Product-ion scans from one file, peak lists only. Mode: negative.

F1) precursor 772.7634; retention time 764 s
78.959(102)
91.037(91)
96.970(695)
116.934(105)
176.936(122)
194.946(217)
216.928(144)
224.008(92)
424.796(733)
442.807(999)
460.818(958)
478.827(835)
522.772(185)
576.807(346)

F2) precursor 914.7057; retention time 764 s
65.013(403)
96.970(999)
113.090(520)
143.835(402)
180.013(463)
194.947(964)
198.918(523)
255.910(531)
542.013(595)
566.737(715)
620.773(652)
708.487(518)

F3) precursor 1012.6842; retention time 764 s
87.906(594)
96.970(625)
97.047(464)
101.919(506)
104.011(455)
115.101(485)
398.651(504)
465.082(507)
584.747(538)
657.971(658)
718.749(999)

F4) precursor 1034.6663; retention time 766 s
96.969(826)
107.041(531)
402.865(731)
523.386(665)
686.694(999)

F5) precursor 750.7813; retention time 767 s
72.950(69)
78.114(64)
96.970(424)
176.936(298)
194.947(579)
216.929(320)
318.878(73)
336.889(112)
402.817(256)
420.824(644)
438.839(447)
456.846(999)
543.099(63)
691.008(78)

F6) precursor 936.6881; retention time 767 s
78.959(939)
91.017(504)
96.970(999)
216.147(553)
250.172(623)
345.336(619)

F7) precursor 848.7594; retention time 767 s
96.970(309)
109.105(124)
176.936(144)
194.947(523)
216.929(220)
288.048(134)
389.224(128)
420.826(257)
446.058(141)
456.849(999)
456.905(140)
479.488(141)
557.678(136)
589.267(130)

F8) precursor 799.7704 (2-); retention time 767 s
158.461(114)
176.936(242)
194.947(999)
256.204(116)
284.536(125)
313.745(137)
543.475(179)
602.765(200)
602.981(182)
718.746(680)
816.724(319)
970.571(179)
1327.462(181)
1547.682(211)

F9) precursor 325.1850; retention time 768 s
69.998(7)
183.013(11)
294.266(8)
325.185(999)

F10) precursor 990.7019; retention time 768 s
87.900(223)
110.989(180)
194.946(354)
316.087(217)
339.392(209)
385.694(202)
397.399(208)
544.755(398)
598.786(999)
632.882(293)

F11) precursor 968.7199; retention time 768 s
78.959(154)
96.970(264)
194.017(182)
194.946(316)
277.201(164)
353.394(166)
373.416(175)
460.818(212)
478.829(276)
550.967(169)
576.806(999)
760.503(205)
832.719(187)

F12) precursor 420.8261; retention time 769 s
80.965(999)
91.042(255)
115.044(198)
127.953(239)
189.919(221)
197.066(234)

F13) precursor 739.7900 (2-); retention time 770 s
176.936(466)
194.947(999)
213.506(157)
216.928(154)
232.684(132)
314.903(185)
318.877(167)
506.950(130)
580.775(200)
598.786(609)
687.205(135)
696.767(612)
785.322(137)
1115.807(136)

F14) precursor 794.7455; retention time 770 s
96.970(338)
176.936(177)
198.918(236)
232.144(167)
299.260(147)
424.797(161)
441.786(161)
442.808(179)
500.810(196)
517.073(141)
526.746(839)
544.754(999)
562.766(299)
580.777(190)

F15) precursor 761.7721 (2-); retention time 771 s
116.233(88)
141.951(109)
176.936(529)
194.947(999)
202.585(119)
243.058(111)
363.230(122)
436.033(116)
473.836(117)
686.699(180)
740.729(521)
838.710(227)

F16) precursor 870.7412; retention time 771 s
96.970(818)
113.153(217)
117.052(216)
176.936(491)
194.946(739)
256.042(264)
348.104(268)
401.709(271)
442.805(842)
443.446(238)
460.820(913)
478.827(443)
554.502(217)
576.807(999)

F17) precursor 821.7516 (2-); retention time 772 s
155.726(127)
176.936(367)
194.946(999)
223.881(135)
237.758(131)
339.652(180)
610.243(183)
682.689(185)
685.506(211)
842.680(312)
860.695(587)
898.720(186)
958.673(256)
1131.606(192)

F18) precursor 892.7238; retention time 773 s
96.970(364)
115.145(190)
176.936(208)
194.947(274)
349.681(191)
526.325(193)
526.743(207)
544.754(652)
562.768(204)
580.776(299)
598.789(999)
683.599(183)
765.719(238)
799.448(209)

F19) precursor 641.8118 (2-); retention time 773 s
91.324(409)
96.970(765)
176.936(497)
194.947(999)
216.928(147)
314.906(98)
318.878(108)
456.843(123)
544.757(353)
562.766(160)
580.777(370)
598.788(697)
696.765(523)
1223.013(101)

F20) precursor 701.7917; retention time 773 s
60.932(98)
96.970(945)
176.936(574)
192.775(98)
194.947(999)
340.991(151)
543.977(119)

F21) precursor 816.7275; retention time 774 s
61.012(162)
96.970(999)
213.956(159)
526.744(253)
566.739(304)
602.761(229)

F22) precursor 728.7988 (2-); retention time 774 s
176.937(203)
180.273(105)
194.947(387)
223.923(107)
318.877(176)
336.888(999)
434.864(576)
576.809(177)

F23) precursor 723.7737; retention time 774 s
78.959(114)
87.899(145)
96.970(999)
121.853(136)
123.961(116)
167.833(125)
176.936(310)
194.946(566)
212.169(145)
299.149(133)
461.243(135)
557.676(131)
594.278(140)
713.741(137)

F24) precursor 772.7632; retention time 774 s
78.959(141)
96.970(491)
176.937(147)
194.947(368)
216.929(134)
265.170(112)
424.796(435)
442.808(999)
460.818(756)
478.827(763)
522.773(99)
540.784(111)
558.796(140)
576.805(140)

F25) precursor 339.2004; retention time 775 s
73.956(20)
77.054(23)
85.966(23)
96.970(51)
183.012(31)
198.919(43)
236.286(27)
302.872(49)
339.201(999)

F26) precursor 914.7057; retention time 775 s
96.970(497)
225.903(253)
533.213(261)
566.735(999)
620.773(320)
713.304(330)
718.737(363)

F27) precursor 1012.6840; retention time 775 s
200.954(783)
274.338(864)
348.239(842)
805.827(960)
964.416(999)

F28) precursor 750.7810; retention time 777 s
78.959(47)
96.970(384)
176.937(195)
194.946(306)
198.918(49)
216.928(212)
318.878(62)
336.887(84)
370.137(49)
376.871(55)
402.813(106)
420.826(443)
438.836(390)
456.847(999)

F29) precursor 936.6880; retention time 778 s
76.020(554)
96.970(782)
169.028(712)
212.936(734)
488.797(745)
524.420(751)
686.679(729)
704.704(999)

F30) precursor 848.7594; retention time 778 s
65.932(120)
72.947(114)
78.969(119)
90.949(153)
96.969(572)
176.937(263)
194.947(810)
216.930(212)
232.802(155)
420.825(316)
438.834(201)
456.845(999)
720.639(206)

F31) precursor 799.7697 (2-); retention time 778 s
134.984(106)
153.885(128)
171.457(117)
176.936(643)
180.258(141)
194.947(999)
349.050(160)
353.242(166)
547.416(182)
620.768(283)
718.746(947)
816.725(912)
1092.484(200)
1271.856(206)

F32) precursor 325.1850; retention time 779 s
62.053(7)
84.937(6)
140.981(7)
183.012(9)
216.011(8)
325.185(999)

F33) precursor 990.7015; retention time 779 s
96.970(890)
194.947(315)
454.726(252)
498.420(252)
544.752(320)
554.504(239)
580.777(530)
598.790(999)
634.471(277)
696.764(410)
899.156(311)
928.799(258)

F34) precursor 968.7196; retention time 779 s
72.924(150)
96.970(999)
123.831(183)
176.936(246)
194.946(836)
429.274(178)
442.804(224)
460.816(418)
541.246(218)
576.807(991)
966.745(228)

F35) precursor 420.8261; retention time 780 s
53.800(153)
80.965(912)
91.317(999)
251.574(191)
272.643(178)

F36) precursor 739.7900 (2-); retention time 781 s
112.517(148)
176.936(501)
194.946(999)
196.093(141)
252.460(142)
255.677(151)
314.903(140)
352.602(142)
449.659(158)
552.874(163)
576.810(168)
580.785(167)
598.791(539)
696.767(600)

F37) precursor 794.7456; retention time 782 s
96.969(921)
176.936(349)
194.945(265)
216.928(276)
336.886(267)
424.797(244)
464.788(330)
478.452(255)
526.743(999)
544.757(843)
562.771(447)
580.779(372)
598.793(314)
619.073(239)

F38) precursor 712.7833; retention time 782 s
96.970(999)
176.937(509)
194.947(598)
197.239(121)
216.929(212)
305.242(130)
421.837(130)
485.464(132)
543.029(138)
546.188(137)

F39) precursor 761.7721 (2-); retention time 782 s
121.090(123)
176.937(810)
178.362(135)
194.947(999)
216.926(140)
346.628(146)
453.476(157)
722.717(188)
740.732(532)
838.706(726)
1075.528(155)

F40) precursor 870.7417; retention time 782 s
85.864(206)
95.093(243)
96.970(379)
176.936(962)
194.947(798)
433.053(250)
442.808(922)
460.818(999)
478.824(421)
557.750(241)
576.804(946)
598.225(301)
654.542(291)

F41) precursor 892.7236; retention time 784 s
96.970(700)
106.146(157)
133.119(182)
176.936(286)
216.930(204)
389.248(193)
464.786(171)
526.745(316)
537.298(192)
544.754(854)
580.777(291)
598.789(999)
774.493(200)

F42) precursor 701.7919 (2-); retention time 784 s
96.970(860)
176.936(999)
194.946(978)
216.929(159)
318.091(118)
422.346(123)
572.907(120)
584.752(165)
664.722(137)
682.728(145)
718.639(134)
718.746(884)
816.729(178)
904.099(127)

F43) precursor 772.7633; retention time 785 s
96.970(482)
176.936(161)
194.947(272)
216.929(100)
300.865(85)
424.796(397)
442.807(999)
460.818(696)
478.830(620)
519.347(77)
542.771(80)
558.798(89)
576.809(139)
770.919(78)

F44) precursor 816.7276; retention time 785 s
96.970(999)
100.109(430)
235.032(521)
566.733(755)
602.765(949)
635.620(585)

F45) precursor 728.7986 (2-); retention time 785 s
125.263(86)
129.717(83)
164.501(85)
176.936(182)
194.947(422)
258.473(101)
318.876(164)
336.889(999)
434.866(334)
543.838(122)

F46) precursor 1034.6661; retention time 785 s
96.969(925)
101.990(890)
130.003(832)
167.042(865)
228.085(999)
535.510(951)

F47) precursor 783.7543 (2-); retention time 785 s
155.208(266)
176.936(838)
194.947(687)
216.928(999)
230.828(378)
326.028(497)
684.954(523)
1065.160(575)
1103.494(616)

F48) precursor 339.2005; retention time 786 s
93.128(27)
96.970(29)
100.936(28)
200.923(36)
218.933(42)
247.185(30)
250.775(26)
339.200(999)

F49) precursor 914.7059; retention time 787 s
88.962(400)
96.970(970)
566.734(999)
602.761(748)
620.776(646)
628.700(530)
909.213(514)

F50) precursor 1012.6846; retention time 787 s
96.969(999)
106.927(616)
233.172(637)
315.315(621)
361.332(628)
377.686(622)
413.704(702)
600.105(650)
620.777(888)
657.359(795)
945.854(826)
950.795(779)

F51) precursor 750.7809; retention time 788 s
87.897(58)
96.970(392)
176.936(125)
194.947(468)
198.091(58)
216.929(268)
318.877(77)
402.814(306)
420.826(509)
438.835(414)
456.847(999)
480.887(55)
586.140(66)

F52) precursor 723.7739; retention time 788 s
63.972(126)
86.898(138)
96.970(999)
119.133(147)
176.936(376)
194.947(727)
257.876(162)
683.430(164)

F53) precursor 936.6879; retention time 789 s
96.969(999)
150.875(638)
219.814(692)
345.877(696)
412.915(727)
644.255(806)
650.674(683)
704.711(799)

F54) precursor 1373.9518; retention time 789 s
113.109(109)
152.996(493)
227.202(641)
253.219(825)
253.243(151)
281.249(999)
327.114(114)
363.195(175)
645.458(173)
671.467(151)
696.113(114)
1052.203(127)
1273.787(154)
1373.946(520)

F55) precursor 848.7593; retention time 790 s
90.969(164)
96.970(348)
139.124(140)
176.936(257)
194.947(750)
291.053(167)
292.366(183)
336.891(237)
420.826(228)
438.837(263)
456.847(999)
466.361(190)

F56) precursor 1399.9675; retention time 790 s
152.996(435)
184.856(53)
197.192(53)
253.218(999)
281.248(719)
389.209(205)
407.220(64)
417.240(164)
489.117(56)
671.468(519)
751.179(55)
807.473(64)
933.535(52)
1399.965(473)

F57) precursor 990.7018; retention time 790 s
96.969(572)
194.946(459)
318.806(248)
332.209(272)
333.329(240)
448.801(292)
544.762(350)
562.764(344)
580.774(404)
598.792(999)

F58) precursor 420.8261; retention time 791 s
61.024(141)
80.965(999)
360.858(182)
402.809(230)

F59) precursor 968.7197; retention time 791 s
95.938(207)
96.969(334)
176.935(306)
194.947(541)
197.792(205)
222.046(233)
345.781(240)
460.819(369)
543.667(260)
576.808(999)

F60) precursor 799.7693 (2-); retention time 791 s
117.859(104)
176.936(241)
194.947(999)
195.348(127)
216.931(144)
620.765(314)
718.748(324)
738.489(215)
816.719(659)
918.885(233)
923.927(202)
1069.964(219)
1212.983(206)
1473.874(287)

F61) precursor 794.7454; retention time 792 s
91.889(186)
96.970(395)
103.969(206)
176.939(228)
216.928(281)
257.007(203)
313.059(205)
464.789(374)
526.744(492)
544.751(999)
562.767(456)
580.775(398)
597.893(271)
664.498(253)

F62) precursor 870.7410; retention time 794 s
91.029(292)
176.936(437)
194.946(433)
224.766(269)
300.901(333)
395.865(335)
442.810(581)
460.816(332)
478.828(601)
558.803(323)
575.810(321)
576.802(999)
703.682(302)
842.772(328)

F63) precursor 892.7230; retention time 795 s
87.897(232)
92.919(215)
96.970(520)
380.409(225)
526.744(511)
544.761(404)
562.772(391)
580.778(852)
598.788(999)

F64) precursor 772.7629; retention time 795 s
96.970(477)
176.936(171)
194.947(384)
420.823(182)
424.797(550)
442.808(999)
446.092(108)
460.816(679)
478.832(698)
522.770(200)
540.786(139)
558.789(140)
576.807(204)
639.643(133)

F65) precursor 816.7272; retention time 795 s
82.964(612)
96.970(954)
362.902(628)
476.491(764)
566.743(999)
643.774(695)

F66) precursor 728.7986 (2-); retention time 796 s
139.308(90)
142.003(93)
194.946(183)
219.618(100)
228.403(95)
318.876(138)
336.887(999)
362.444(97)
434.863(226)
448.788(99)
492.716(95)
520.192(120)
576.809(347)
941.656(107)

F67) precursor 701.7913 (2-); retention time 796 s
96.970(740)
112.910(121)
126.700(116)
159.485(115)
176.936(775)
194.947(999)
216.928(135)
261.055(116)
584.750(152)
620.772(160)
664.718(167)
718.747(573)
794.783(133)
970.688(142)

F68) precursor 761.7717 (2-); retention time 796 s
121.574(138)
128.943(175)
145.161(154)
165.053(152)
170.713(165)
175.541(148)
176.936(814)
194.947(999)
235.049(170)
301.917(165)
330.643(205)
554.815(170)
838.710(568)
1005.550(200)

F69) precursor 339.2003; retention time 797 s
90.973(26)
96.970(33)
98.974(26)
198.919(31)
200.922(25)
289.897(25)
339.200(999)

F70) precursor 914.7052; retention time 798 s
83.919(509)
96.970(999)
116.840(480)
182.092(580)
185.950(498)
198.919(572)
320.938(611)
584.741(868)

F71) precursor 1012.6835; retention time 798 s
113.086(498)
154.836(470)
263.032(489)
584.747(999)
700.736(549)

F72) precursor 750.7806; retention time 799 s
80.903(55)
96.970(383)
176.937(220)
194.947(336)
198.918(123)
216.929(141)
318.877(253)
346.267(74)
402.815(86)
417.389(71)
420.825(702)
438.836(289)
456.846(999)
722.060(67)

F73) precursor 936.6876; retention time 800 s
72.882(522)
78.959(584)
96.969(623)
194.864(530)
205.152(580)
446.401(640)
650.676(999)
686.690(899)

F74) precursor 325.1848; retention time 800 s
61.885(6)
65.943(5)
77.947(7)
112.986(8)
183.012(30)
206.758(9)
325.185(999)

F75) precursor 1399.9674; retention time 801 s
96.970(234)
152.996(623)
253.217(862)
255.232(219)
279.235(301)
281.250(999)
543.773(209)
699.508(196)
862.781(199)
904.294(185)
920.204(204)
943.435(205)
961.618(200)
1399.960(663)

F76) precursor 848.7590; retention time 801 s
60.036(150)
96.969(699)
122.994(203)
176.935(266)
194.947(999)
204.157(219)
332.166(172)
420.825(234)
438.837(229)
456.849(934)
457.686(171)
735.493(206)

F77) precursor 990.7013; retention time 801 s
109.075(496)
215.793(498)
236.729(382)
482.384(472)
544.763(675)
544.837(662)
578.743(467)
580.782(465)
598.785(999)
777.885(507)
787.399(485)

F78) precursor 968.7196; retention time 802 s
80.064(181)
96.969(863)
176.936(263)
194.947(927)
442.810(314)
460.821(229)
478.828(255)
566.218(221)
576.807(999)
610.335(240)
841.557(275)

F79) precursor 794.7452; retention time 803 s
80.040(203)
96.969(289)
105.125(263)
216.930(314)
464.790(534)
483.237(287)
492.054(303)
526.745(999)
539.846(309)
543.960(362)
544.754(607)
562.767(546)
580.777(537)
653.902(330)

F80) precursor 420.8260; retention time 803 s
62.085(148)
80.965(999)
91.003(224)
109.935(206)
189.149(159)
304.882(259)
350.817(183)

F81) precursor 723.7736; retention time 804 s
78.959(171)
96.970(999)
176.936(289)
188.991(155)
194.947(916)
219.021(187)
546.563(169)
593.363(207)

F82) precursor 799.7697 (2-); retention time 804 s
124.008(98)
147.814(102)
165.654(98)
176.936(326)
177.721(126)
194.947(999)
246.410(109)
314.908(166)
425.585(140)
620.772(217)
682.725(190)
718.742(503)
816.730(842)
895.439(176)

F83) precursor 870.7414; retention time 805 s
91.039(227)
96.970(828)
176.937(249)
194.947(819)
241.261(228)
257.283(271)
274.088(214)
362.103(212)
395.476(223)
399.801(228)
442.806(787)
460.818(855)
478.830(913)
576.806(999)

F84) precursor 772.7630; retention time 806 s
72.896(83)
78.959(87)
96.970(522)
176.936(385)
178.052(92)
194.947(368)
216.928(129)
424.797(584)
442.809(999)
460.818(674)
478.828(679)
558.794(385)
576.809(140)

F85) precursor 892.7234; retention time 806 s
78.959(193)
96.970(870)
194.947(231)
216.929(278)
427.895(229)
544.756(896)
562.766(291)
598.787(999)
696.863(215)

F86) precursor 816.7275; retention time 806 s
75.096(401)
78.959(526)
90.908(442)
96.970(801)
502.732(547)
566.736(863)
584.751(999)

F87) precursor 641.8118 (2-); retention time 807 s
96.970(620)
176.936(637)
194.947(999)
198.918(125)
208.592(108)
216.928(160)
234.292(92)
262.822(90)
544.757(455)
562.769(314)
580.782(338)
598.792(797)
623.726(124)
696.769(578)

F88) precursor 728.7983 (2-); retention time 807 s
114.347(104)
141.429(115)
176.937(163)
178.696(109)
194.947(531)
201.588(97)
304.441(109)
318.877(170)
336.888(999)
354.064(113)
434.865(561)
544.942(102)
576.809(428)
1206.946(143)

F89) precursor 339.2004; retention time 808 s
64.017(20)
78.958(22)
90.928(22)
96.970(32)
123.027(24)
176.834(22)
183.013(22)
302.871(27)
339.200(999)

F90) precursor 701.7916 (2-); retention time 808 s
96.970(703)
162.738(102)
176.936(570)
194.947(999)
216.928(359)
290.834(104)
295.767(95)
295.927(92)
584.746(137)
602.766(111)
620.769(376)
718.750(566)
816.727(132)
1093.251(122)

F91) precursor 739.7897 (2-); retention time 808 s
109.115(84)
120.702(90)
150.981(86)
176.937(179)
194.905(114)
194.947(999)
276.014(103)
456.849(108)
462.121(96)
598.790(343)
696.768(616)
854.229(114)
1005.079(117)
1472.732(108)

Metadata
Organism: Homo sapiens
Mass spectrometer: Thermo Q Exactive Orbitrap
Method: negative polarity, reversed-phase C18
Material: LNCaP AI cells
Extract: butanol-methanol (1:1)
Strain: LNCaP AI
Run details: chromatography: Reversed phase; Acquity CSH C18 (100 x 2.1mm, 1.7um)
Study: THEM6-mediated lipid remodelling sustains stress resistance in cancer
